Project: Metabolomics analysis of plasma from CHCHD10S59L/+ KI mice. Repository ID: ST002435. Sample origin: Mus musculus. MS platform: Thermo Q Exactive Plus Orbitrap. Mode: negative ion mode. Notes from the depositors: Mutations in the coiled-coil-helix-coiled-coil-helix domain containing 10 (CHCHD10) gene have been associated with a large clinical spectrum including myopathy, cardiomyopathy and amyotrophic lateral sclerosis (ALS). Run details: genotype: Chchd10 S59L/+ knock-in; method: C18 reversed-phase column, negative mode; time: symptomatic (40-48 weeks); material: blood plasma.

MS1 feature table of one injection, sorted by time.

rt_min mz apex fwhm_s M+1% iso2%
0.71 698.790 3.5e5 4 - -
0.71 821.800 3.5e5 4 50 -
0.71 753.812 3.0e5 3 54 -
0.71 837.773 2.6e5 3 50 -
0.71 749.336 2.4e5 6 - -
0.71 842.827 1.9e5 5 - -
0.71 548.840 1.9e5 4 - -
0.71 769.787 1.9e5 3 - -
0.72 829.787 3.0e5 2 39 -
0.72 719.819 2.2e5 3 - -
0.72 741.851 4.0e5 6 - -
0.72 795.794 2.5e5 3 51 -
0.72 562.814 2.2e5 5 - -
0.72 863.780 2.2e5 4 - -
0.73 761.799 2.4e5 3 - -
0.73 740.303 2.3e5 4 - -
0.73 803.780 1.8e5 4 50 -
0.73 858.802 6.7e5 5 - -
0.73 723.329 2.6e5 4 - -
0.73 859.304 2.0e5 4 - -
0.74 522.915 2.5e5 6 - -
0.74 765.809 5.7e5 3 - -
0.74 732.860 2.0e5 1 - -
0.75 790.814 8.6e5 5 - -
0.75 782.828 5.9e5 6 - -
0.75 757.324 3.4e5 3 - -
0.75 825.311 2.3e5 4 59 -
0.75 806.789 1.1e6 4 59 21
0.75 696.821 6.3e5 5 - -
0.75 182.977 3.5e5 6 - -
0.75 487.873 2.6e5 4 - -
0.75 742.848 2.6e5 6 - -
0.75 816.778 1.8e5 3 - -
0.75 689.837 9.5e5 4 - -
0.75 318.953 8.9e5 5 - -
0.75 714.841 6.0e5 5 46 -
0.75 739.801 5.6e5 3 - -
0.75 857.759 5.2e5 4 - -
0.75 366.868 4.9e5 3 - -
0.75 589.902 4.3e5 7 - -
0.75 826.809 4.2e5 6 - -
0.75 791.317 4.1e5 5 - -
0.75 799.304 3.7e5 3 - -
0.75 864.744 3.3e5 2 - -
0.75 739.304 3.0e5 3 - -
0.75 817.820 3.0e5 2 - -
0.75 774.840 2.9e5 6 - -
0.75 640.818 2.2e5 2 - -
0.75 713.795 2.1e5 4 - -
0.75 197.950 2.0e5 4 - -
0.75 708.807 1.7e5 3 - -
0.76 790.769 9.4e5 4 - -
0.76 748.834 6.0e5 6 41 -
0.76 841.284 3.8e5 2 51 -
0.76 815.277 3.3e5 2 77 -
0.76 807.291 3.1e5 3 54 -
0.76 849.271 2.9e5 2 80 -
0.76 781.284 2.6e5 4 - -
0.76 731.317 2.6e5 2 - -
0.76 662.827 2.5e5 4 - -
0.76 859.802 2.4e5 5 - -
0.76 646.854 2.3e5 2 - -
0.76 705.309 1.7e5 3 - -
0.76 832.796 1.2e6 5 43 15
0.76 798.802 1.0e6 5 60 -
0.76 730.815 1.0e6 4 47 -
0.76 814.777 9.0e5 3 77 -
0.76 722.827 7.9e5 5 45 -
0.76 866.789 6.7e5 5 67 -
0.76 758.822 6.6e5 6 17 -
0.76 448.832 6.0e5 3 - -
0.76 521.914 5.7e5 6 - -
0.76 706.853 3.6e5 6 - -
0.76 670.815 3.0e5 2 - -
0.76 830.750 2.9e5 3 81 -
0.76 867.292 2.8e5 4 161 -
0.76 657.889 2.3e5 3 - -
0.77 690.833 1.1e6 5 12 -
0.77 848.770 8.7e5 4 58 -
0.77 825.811 6.4e5 6 - -
0.77 746.789 6.2e5 3 70 -
0.77 858.757 5.6e5 5 - -
0.77 296.883 5.1e5 2 - -
0.77 850.815 4.9e5 5 - -
0.77 820.718 4.4e5 3 - -
0.77 712.795 3.7e5 3 - -
0.77 654.840 3.4e5 5 - -
0.77 84.989 3.3e5 6 - -
0.77 783.330 2.8e5 4 - -
0.77 865.743 2.6e5 3 - -
0.77 697.323 2.2e5 4 - -
0.77 157.011 2.1e5 7 - -
0.77 809.838 2.1e5 6 - -
0.77 762.763 1.9e5 2 70 -
0.77 764.809 1.2e6 5 - -
0.77 736.756 1.1e6 3 - -
0.77 668.769 1.1e6 2 10 39
0.77 780.783 9.7e5 3 55 -
0.77 738.802 9.3e5 4 - -
0.77 673.863 7.4e5 6 - -
